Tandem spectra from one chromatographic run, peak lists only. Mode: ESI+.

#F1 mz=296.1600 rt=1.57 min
mz intensity
56.0876 48
70.0652 69
84.0446 74
84.0808 58
86.0965 121
120.0805 471
136.0755 977
137.0789 85
166.0864 103
239.7552 73
296.1572 1000

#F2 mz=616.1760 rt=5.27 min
mz intensity
86.0964 30
313.1515 17
498.1496 153
499.1526 21
557.1632 548
558.1659 92
616.1770 1000

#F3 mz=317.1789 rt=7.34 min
mz intensity
56.9651 54
96.9941 45
105.0699 43
137.9034 44
207.8308 39
317.1778 1000

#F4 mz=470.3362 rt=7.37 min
mz intensity
321.2763 632
323.7329 71
364.2143 96
407.4864 94
437.1891 80
470.3378 1000

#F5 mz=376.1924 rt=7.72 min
mz intensity
55.9349 52
72.9374 45
90.9478 51
239.9652 32
255.0670 45
333.1505 257
334.1599 212
335.1664 1000
336.1703 116
376.1945 31

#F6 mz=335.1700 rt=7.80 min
mz intensity
55.9348 145
71.9296 55
72.9373 79
81.0696 43
90.9476 81
148.0124 36
151.9769 50
154.1845 34
165.0000 37
237.0577 60
255.0680 36
275.0744 59
283.1149 39
331.1350 80
333.1503 352
335.1668 1000

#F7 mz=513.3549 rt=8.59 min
mz intensity
56.9179 54
90.9764 123
103.8495 67
104.9221 60
200.9402 70
341.6977 64
403.9718 66
513.3548 1000

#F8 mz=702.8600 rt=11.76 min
mz intensity
90.9766 534
158.9641 605
226.9515 1000
294.9377 37
362.9259 82

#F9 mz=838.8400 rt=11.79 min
mz intensity
90.9766 427
158.9641 519
226.9515 1000
294.9377 47
362.9267 197
430.9139 97

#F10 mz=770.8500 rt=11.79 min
mz intensity
90.9766 449
158.9641 542
226.9515 1000
362.9266 170
430.9161 47

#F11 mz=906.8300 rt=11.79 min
mz intensity
90.9766 430
158.9641 490
226.9515 1000
362.9258 192
430.9111 131

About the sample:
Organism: Mus musculus
MS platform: Q Exactive
Study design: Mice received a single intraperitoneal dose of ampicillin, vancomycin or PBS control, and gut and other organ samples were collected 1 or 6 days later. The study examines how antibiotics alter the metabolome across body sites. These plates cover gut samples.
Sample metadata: material: colon; extract: methanol-water (1:1); method: reverse phase C18, positive ESI, Q Exactive
Data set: ABX 3D Mouse Plates 1-16
MassIVE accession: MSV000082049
